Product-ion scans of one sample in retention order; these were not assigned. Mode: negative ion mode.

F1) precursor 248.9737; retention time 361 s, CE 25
peak_list = [
    (112.9849,100),
    (180.9120,10),
    (180.9237,7),
    (180.9727,4),
    (248.9740,75)
]

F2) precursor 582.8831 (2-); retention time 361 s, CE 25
peak_list = [
    (77.3254,6),
    (119.9573,6),
    (126.3567,5),
    (139.1041,6),
    (174.9558,59),
    (242.9440,100),
    (252.0876,6),
    (294.8878,6),
    (301.0307,6),
    (310.9315,39),
    (378.8619,11),
    (378.9196,8),
    (400.8520,9),
    (401.5258,7),
    (456.8622,6)
]

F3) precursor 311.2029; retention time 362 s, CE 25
peak_list = [
    (146.9608,9),
    (174.9559,100),
    (242.9444,4),
    (282.8830,2),
    (311.2044,4)
]

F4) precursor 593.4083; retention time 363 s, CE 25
peak_list = [
    (91.9196,45),
    (112.9852,72),
    (196.0829,46),
    (321.9074,100)
]

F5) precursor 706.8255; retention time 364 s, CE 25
peak_list = [
    (112.9851,33),
    (215.1597,48),
    (282.8922,24),
    (284.9567,24),
    (304.9160,85),
    (434.8724,100),
    (512.9907,23)
]

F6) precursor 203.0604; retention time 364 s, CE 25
peak_list = [
    (114.9379,10),
    (118.9658,9),
    (156.9988,7),
    (158.9976,5),
    (161.0129,100),
    (175.0642,2),
    (203.0605,24)
]

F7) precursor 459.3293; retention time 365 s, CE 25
peak_list = [
    (102.9557,4),
    (112.9850,4),
    (146.0839,3),
    (174.9558,6),
    (254.9211,7),
    (431.7027,4),
    (459.3295,100)
]

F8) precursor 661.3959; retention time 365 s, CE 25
peak_list = [
    (112.9849,100),
    (173.2128,15),
    (177.0032,17),
    (310.8710,17),
    (321.9089,24),
    (402.7047,15),
    (586.0895,19)
]

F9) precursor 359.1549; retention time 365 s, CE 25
peak_list = [
    (112.9852,4),
    (154.8982,8),
    (164.9277,9),
    (174.9559,9),
    (178.0947,4),
    (359.1550,100)
]

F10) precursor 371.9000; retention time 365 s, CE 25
peak_list = [
    (95.7792,29),
    (139.5973,31),
    (147.6620,32),
    (184.8543,34),
    (235.9265,100),
    (235.9742,37)
]

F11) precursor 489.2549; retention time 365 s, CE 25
peak_list = [
    (79.9361,10),
    (148.9569,42),
    (174.9558,21),
    (216.9447,100),
    (220.7589,11),
    (284.9328,86),
    (285.3250,11),
    (359.1560,30),
    (427.2200,19)
]

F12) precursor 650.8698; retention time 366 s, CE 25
peak_list = [
    (78.9581,14),
    (114.9149,11),
    (157.8767,12),
    (174.9556,81),
    (242.9448,100),
    (310.8697,12),
    (310.9327,42),
    (365.3450,99),
    (366.3461,20),
    (378.8658,15),
    (394.3600,14),
    (590.4223,82),
    (591.4270,22),
    (633.7590,13)
]

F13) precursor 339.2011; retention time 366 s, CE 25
peak_list = [
    (154.1911,4),
    (214.0792,8),
    (214.1012,10),
    (292.9088,4),
    (323.7286,4),
    (339.2008,100)
]

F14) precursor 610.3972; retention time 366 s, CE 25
peak_list = [
    (214.1125,100),
    (307.0703,32),
    (338.8792,54),
    (528.5767,36)
]

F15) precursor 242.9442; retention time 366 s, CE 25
peak_list = [
    (146.9608,28),
    (174.9559,100)
]

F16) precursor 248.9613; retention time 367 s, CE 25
peak_list = [
    (112.9849,100),
    (180.9116,9),
    (180.9228,7),
    (180.9728,3)
]

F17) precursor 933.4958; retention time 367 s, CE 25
peak_list = [
    (93.9420,16),
    (112.9853,24),
    (214.7778,36),
    (283.2445,33),
    (327.2337,100),
    (865.5079,64)
]

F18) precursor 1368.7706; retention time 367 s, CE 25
peak_list = [
    (87.0079,44),
    (174.9778,35),
    (217.9362,51),
    (287.7790,38),
    (290.0896,100),
    (318.8158,36),
    (321.9196,33),
    (755.7379,42),
    (1368.7716,48)
]

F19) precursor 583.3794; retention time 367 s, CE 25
peak_list = [
    (97.9790,19),
    (112.0874,19),
    (112.9851,45),
    (174.9565,100),
    (215.1707,48),
    (242.9443,80),
    (254.1664,23),
    (391.0364,19),
    (562.6874,22)
]

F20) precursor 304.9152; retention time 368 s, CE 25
peak_list = [
    (146.9609,18),
    (174.9560,100),
    (304.9150,4)
]

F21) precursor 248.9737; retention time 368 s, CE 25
peak_list = [
    (112.9849,100),
    (180.9119,10),
    (180.9234,7),
    (180.9727,3),
    (248.9740,71)
]

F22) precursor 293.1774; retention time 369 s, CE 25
peak_list = [
    (82.0338,7),
    (89.0236,66),
    (156.8954,23),
    (156.9985,20),
    (157.0117,67),
    (166.9222,9),
    (178.9496,12),
    (220.1469,27),
    (221.1557,69),
    (224.9389,26),
    (236.1060,100),
    (250.9209,23),
    (293.1798,87)
]

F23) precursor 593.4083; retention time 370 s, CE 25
peak_list = [
    (176.9651,54),
    (216.0102,100),
    (257.7399,51),
    (317.2988,48),
    (372.0054,45),
    (377.3219,46)
]

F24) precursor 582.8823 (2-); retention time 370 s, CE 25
peak_list = [
    (86.3283,3),
    (110.9480,4),
    (112.9850,5),
    (174.9560,67),
    (190.1693,4),
    (216.0977,5),
    (242.9440,100),
    (310.8712,7),
    (310.9328,43),
    (378.8615,13),
    (378.9204,13),
    (419.6184,4),
    (446.8506,7),
    (589.9869,4)
]

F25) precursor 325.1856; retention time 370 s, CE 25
peak_list = [
    (108.9230,2),
    (126.9039,2),
    (144.9029,2),
    (146.9601,6),
    (174.9561,7),
    (188.9498,2),
    (189.0082,22),
    (210.9496,2),
    (215.9049,1),
    (279.8588,2),
    (282.8862,2),
    (301.9487,1),
    (325.1851,100)
]

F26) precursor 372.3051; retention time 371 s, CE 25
peak_list = [
    (103.9197,4),
    (146.9609,4),
    (158.9775,3),
    (174.9560,100),
    (191.9187,3),
    (197.9849,2),
    (214.8223,7),
    (235.9269,10),
    (304.9150,58)
]

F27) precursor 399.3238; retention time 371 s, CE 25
peak_list = [
    (93.9979,12),
    (112.9849,15),
    (174.9558,18),
    (194.9237,14),
    (218.9473,11),
    (219.0133,9),
    (227.0739,9),
    (234.9438,12),
    (242.1818,10),
    (262.9383,100)
]

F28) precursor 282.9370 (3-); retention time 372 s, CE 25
peak_list = [
    (78.9582,7),
    (102.0944,7),
    (131.4554,8),
    (146.9608,100),
    (152.9777,21),
    (174.9556,14),
    (214.9494,25),
    (215.9083,6),
    (215.9291,11),
    (236.9321,7),
    (254.9121,11),
    (431.6817,9),
    (844.2960,8)
]

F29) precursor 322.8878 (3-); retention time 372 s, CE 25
peak_list = [
    (75.1977,4),
    (102.9561,21),
    (106.9275,12),
    (112.9847,10),
    (135.1902,4),
    (155.8431,4),
    (174.9561,51),
    (186.9293,44),
    (186.9397,30),
    (232.8917,6),
    (254.9234,100),
    (255.2341,47),
    (439.3009,5)
]

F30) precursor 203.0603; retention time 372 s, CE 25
peak_list = [
    (114.9380,8),
    (118.9655,10),
    (156.9992,6),
    (158.9969,5),
    (160.8925,2),
    (161.0130,100),
    (175.0647,3),
    (203.0604,24)
]

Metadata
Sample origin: Homo sapiens
Instrument: ABI Sciex 6600 TripleTOF
Sample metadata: strain: PLC/PRF/5 (PLC) hepatocellular carcinoma cell line; genotype: circLARP2 knockout; material: Cultured cells; chromatography: HILIC; ACQUITY UPLC BEH Amide (100 x 2.1mm,1.7um)
Project: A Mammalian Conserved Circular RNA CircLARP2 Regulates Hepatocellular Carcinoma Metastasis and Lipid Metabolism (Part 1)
